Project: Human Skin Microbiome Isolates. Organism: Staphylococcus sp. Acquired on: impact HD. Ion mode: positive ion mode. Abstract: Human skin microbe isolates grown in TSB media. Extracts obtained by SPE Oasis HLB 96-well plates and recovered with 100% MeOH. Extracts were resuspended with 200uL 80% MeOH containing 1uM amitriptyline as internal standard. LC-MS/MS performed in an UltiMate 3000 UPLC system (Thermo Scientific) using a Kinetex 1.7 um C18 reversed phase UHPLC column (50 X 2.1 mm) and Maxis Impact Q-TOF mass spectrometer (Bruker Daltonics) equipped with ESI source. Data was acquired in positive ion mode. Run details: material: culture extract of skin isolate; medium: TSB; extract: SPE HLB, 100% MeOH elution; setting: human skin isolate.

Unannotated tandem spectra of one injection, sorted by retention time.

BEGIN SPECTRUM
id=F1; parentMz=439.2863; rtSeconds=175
327.2009 ... 1425,
326.1980 ... 6294,
230.1430 ... 1426,
229.1400 ... 10000,
211.1283 ... 1439,
183.1311 ... 2314,
126.0323 ... 881,
98.0346 ... 788,
86.0695 ... 950,
70.0362 ... 1906
END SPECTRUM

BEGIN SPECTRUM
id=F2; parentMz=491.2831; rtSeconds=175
245.1148 ... 10000,
229.1400 ... 6558,
226.1398 ... 2241,
217.1184 ... 1711,
169.1141 ... 2332,
136.0539 ... 5049,
129.0800 ... 3401,
120.0574 ... 4094,
116.0471 ... 4006,
70.0364 ... 3120
END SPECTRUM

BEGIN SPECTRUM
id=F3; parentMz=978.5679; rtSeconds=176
978.5542 ... 10000,
976.5615 ... 1203,
735.4407 ... 987,
440.2443 ... 999,
286.1293 ... 831,
285.1453 ... 1075,
244.1156 ... 1360,
189.0703 ... 1625,
171.0594 ... 775,
155.0626 ... 1001
END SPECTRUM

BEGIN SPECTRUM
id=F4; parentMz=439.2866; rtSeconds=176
327.2005 ... 1160,
326.1978 ... 6089,
230.1432 ... 1554,
229.1400 ... 10000,
211.1282 ... 1300,
183.1314 ... 2249,
169.1146 ... 1176,
129.0802 ... 969,
126.0323 ... 970,
70.0362 ... 2683
END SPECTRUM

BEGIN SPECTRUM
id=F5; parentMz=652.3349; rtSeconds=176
652.3356 ... 1577,
442.1920 ... 1162,
374.2003 ... 1255,
280.1254 ... 1979,
279.1224 ... 10000,
261.1107 ... 978,
233.1143 ... 1305,
211.1283 ... 3542,
183.1315 ... 2292,
136.0539 ... 2030
END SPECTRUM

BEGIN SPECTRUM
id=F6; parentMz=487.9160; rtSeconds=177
389.1781 ... 2111,
227.0878 ... 4800,
226.1405 ... 3972,
217.1178 ... 2078,
169.1144 ... 3684,
136.0540 ... 2688,
129.0799 ... 4741,
116.0468 ... 10000,
84.0536 ... 2751,
70.0361 ... 2524
END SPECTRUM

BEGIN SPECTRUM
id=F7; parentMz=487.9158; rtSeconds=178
227.0879 ... 4358,
226.1402 ... 4072,
217.1179 ... 2009,
169.1146 ... 3523,
136.0536 ... 2722,
129.0799 ... 5054,
120.0572 ... 2107,
116.0470 ... 10000,
84.0538 ... 3286,
70.0361 ... 3484
END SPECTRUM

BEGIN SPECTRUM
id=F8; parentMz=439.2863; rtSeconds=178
327.2021 ... 1132,
326.1981 ... 5991,
272.1237 ... 1036,
230.1434 ... 1526,
229.1400 ... 10000,
211.1281 ... 3110,
183.1314 ... 6436,
136.0540 ... 969,
86.0699 ... 1348,
70.0361 ... 2532
END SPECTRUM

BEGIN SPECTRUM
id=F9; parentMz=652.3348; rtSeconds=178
652.3344 ... 1338,
442.1926 ... 973,
374.2002 ... 1238,
280.1254 ... 1804,
279.1224 ... 10000,
233.1142 ... 1493,
211.1283 ... 3401,
183.1315 ... 2346,
136.0539 ... 2573,
70.0363 ... 1102
END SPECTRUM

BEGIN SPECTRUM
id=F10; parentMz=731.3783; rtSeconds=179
731.3743 ... 10000,
389.1781 ... 2996,
244.1521 ... 3247,
240.1193 ... 2583,
227.0883 ... 7715,
226.1393 ... 3240,
189.0691 ... 3171,
169.1152 ... 2673,
129.0802 ... 5688,
116.0470 ... 4412
END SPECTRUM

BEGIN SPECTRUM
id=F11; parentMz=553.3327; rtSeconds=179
327.2001 ... 2018,
326.1978 ... 10000,
230.1437 ... 1278,
229.1400 ... 9233,
228.1199 ... 687,
200.1226 ... 2312,
129.0797 ... 840,
120.0578 ... 624,
86.0692 ... 785,
70.0363 ... 971
END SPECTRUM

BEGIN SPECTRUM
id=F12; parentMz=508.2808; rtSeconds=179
365.2107 ... 5166,
337.2145 ... 7983,
261.1107 ... 3203,
252.1209 ... 2998,
244.1520 ... 10000,
233.1138 ... 3701,
217.1182 ... 7725,
183.1315 ... 4109,
155.0616 ... 4648,
136.0540 ... 8809
END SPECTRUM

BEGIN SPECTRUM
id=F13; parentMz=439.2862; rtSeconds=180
326.1979 ... 1676,
324.2182 ... 795,
229.1401 ... 4275,
212.1316 ... 1119,
211.1283 ... 7896,
184.1349 ... 1406,
183.1315 ... 10000,
116.0470 ... 1495,
86.0695 ... 1382,
70.0362 ... 1921
END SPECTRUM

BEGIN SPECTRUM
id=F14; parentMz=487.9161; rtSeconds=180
227.0879 ... 4236,
226.1396 ... 4287,
217.1177 ... 2136,
169.1147 ... 4004,
136.0543 ... 3408,
129.0800 ... 5459,
120.0576 ... 2457,
116.0469 ... 10000,
84.0536 ... 3145,
70.0365 ... 2900
END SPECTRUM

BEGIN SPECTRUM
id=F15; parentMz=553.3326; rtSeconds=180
327.2001 ... 2051,
326.1979 ... 9990,
247.0969 ... 1084,
230.1442 ... 1126,
229.1401 ... 10000,
211.1279 ... 1015,
200.1231 ... 2363,
129.0793 ... 1268,
120.0576 ... 1157,
70.0367 ... 1001
END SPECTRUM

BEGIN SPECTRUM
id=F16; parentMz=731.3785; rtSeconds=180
731.3762 ... 10000,
302.1601 ... 6113,
244.1507 ... 4443,
244.1136 ... 5171,
227.0882 ... 7368,
189.0694 ... 4893,
171.0568 ... 6860,
155.0619 ... 4690,
129.0796 ... 6240,
70.0362 ... 5376
END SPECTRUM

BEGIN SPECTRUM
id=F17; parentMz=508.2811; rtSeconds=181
365.2109 ... 4446,
337.2148 ... 7432,
244.1519 ... 8906,
233.1142 ... 3162,
229.1400 ... 10000,
217.1180 ... 7021,
183.1315 ... 3933,
155.0616 ... 4321,
136.0541 ... 9902,
70.0361 ... 3271
END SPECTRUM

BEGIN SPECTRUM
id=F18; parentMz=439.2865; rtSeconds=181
326.1977 ... 1202,
324.2185 ... 731,
229.1401 ... 3030,
212.1310 ... 1100,
211.1284 ... 7686,
184.1345 ... 1388,
183.1315 ... 10000,
116.0471 ... 1815,
86.0695 ... 1311,
70.0362 ... 1770
END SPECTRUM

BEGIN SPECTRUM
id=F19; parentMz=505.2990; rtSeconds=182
365.2106 ... 2461,
337.2146 ... 5439,
252.1208 ... 2595,
244.1518 ... 5874,
229.1400 ... 9756,
217.1180 ... 4480,
183.1313 ... 4724,
155.0614 ... 5698,
136.0540 ... 10000,
70.0361 ... 3740
END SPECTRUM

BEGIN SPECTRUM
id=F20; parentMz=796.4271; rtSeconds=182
521.2766 ... 3652,
520.2732 ... 10000,
340.1957 ... 1434,
339.1939 ... 6084,
310.1295 ... 5176,
293.1027 ... 4216,
292.1184 ... 4705,
277.1425 ... 1472,
211.1284 ... 2932,
183.1314 ... 4143
END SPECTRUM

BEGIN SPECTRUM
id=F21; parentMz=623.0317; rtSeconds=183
623.0316 ... 9360,
558.0155 ... 3433,
540.0041 ... 10000,
477.9854 ... 3948,
475.9894 ... 2275,
455.9829 ... 2029,
415.9669 ... 1333,
413.9715 ... 1524,
393.9641 ... 2427,
331.9445 ... 1239
END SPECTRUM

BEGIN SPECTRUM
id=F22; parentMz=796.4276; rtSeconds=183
521.2763 ... 3340,
520.2733 ... 10000,
339.1941 ... 6162,
310.1301 ... 5244,
293.1027 ... 3772,
292.1183 ... 4336,
249.1462 ... 1836,
211.1282 ... 3372,
183.1318 ... 4187,
171.0573 ... 1812
END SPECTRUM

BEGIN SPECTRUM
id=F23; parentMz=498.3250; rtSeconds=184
339.2308 ... 796,
269.1557 ... 639,
268.1527 ... 2788,
240.1565 ... 1940,
183.1306 ... 805,
156.0643 ... 1100,
155.0615 ... 10000,
127.0639 ... 5015,
86.0696 ... 841,
70.0363 ... 744
END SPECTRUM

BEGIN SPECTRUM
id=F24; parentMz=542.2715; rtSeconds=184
264.1293 ... 1831,
263.1259 ... 10000,
226.1401 ... 2028,
197.1119 ... 1693,
169.1145 ... 3442,
136.0540 ... 2020,
129.0800 ... 2096,
120.0575 ... 1483,
84.0538 ... 1428,
70.0363 ... 2788
END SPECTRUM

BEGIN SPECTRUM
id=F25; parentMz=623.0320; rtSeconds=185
623.0315 ... 8992,
558.0150 ... 3130,
540.0038 ... 10000,
477.9860 ... 3684,
475.9901 ... 2080,
455.9826 ... 1981,
415.9674 ... 1317,
413.9708 ... 1384,
393.9641 ... 2137,
331.9448 ... 1149
END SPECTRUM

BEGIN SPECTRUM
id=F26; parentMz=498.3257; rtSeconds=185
268.1527 ... 2472,
240.1561 ... 1882,
183.1317 ... 1649,
156.0609 ... 1570,
155.0614 ... 10000,
136.0545 ... 2007,
129.0798 ... 2284,
127.0637 ... 5024,
120.0579 ... 1545,
86.0693 ... 1599
END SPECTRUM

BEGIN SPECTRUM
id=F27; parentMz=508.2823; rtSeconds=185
244.1512 ... 4797,
229.1400 ... 7437,
217.1187 ... 5332,
183.1310 ... 4851,
155.0616 ... 8193,
136.0540 ... 10000,
129.0792 ... 4453,
127.0638 ... 5249,
120.0574 ... 4822,
70.0360 ... 5039
END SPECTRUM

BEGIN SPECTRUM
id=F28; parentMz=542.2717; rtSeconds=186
264.1292 ... 1891,
263.1261 ... 10000,
226.1404 ... 2227,
197.1112 ... 1600,
169.1147 ... 3447,
136.0539 ... 2151,
129.0796 ... 2458,
120.0575 ... 1694,
84.0538 ... 1271,
70.0361 ... 3052
END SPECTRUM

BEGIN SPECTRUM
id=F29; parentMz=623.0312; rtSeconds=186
623.0309 ... 9475,
558.0144 ... 3321,
540.0034 ... 10000,
477.9852 ... 3956,
475.9898 ... 2272,
455.9828 ... 1928,
415.9663 ... 1382,
413.9709 ... 1468,
393.9638 ... 2391,
331.9448 ... 1299
END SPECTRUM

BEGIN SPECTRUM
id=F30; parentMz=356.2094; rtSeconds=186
198.1125 ... 649,
197.1115 ... 10000,
169.1138 ... 950,
132.0796 ... 2512,
129.0434 ... 4141,
110.0470 ... 1035,
86.0696 ... 8882,
84.0545 ... 561,
84.0174 ... 2930,
70.0355 ... 672
END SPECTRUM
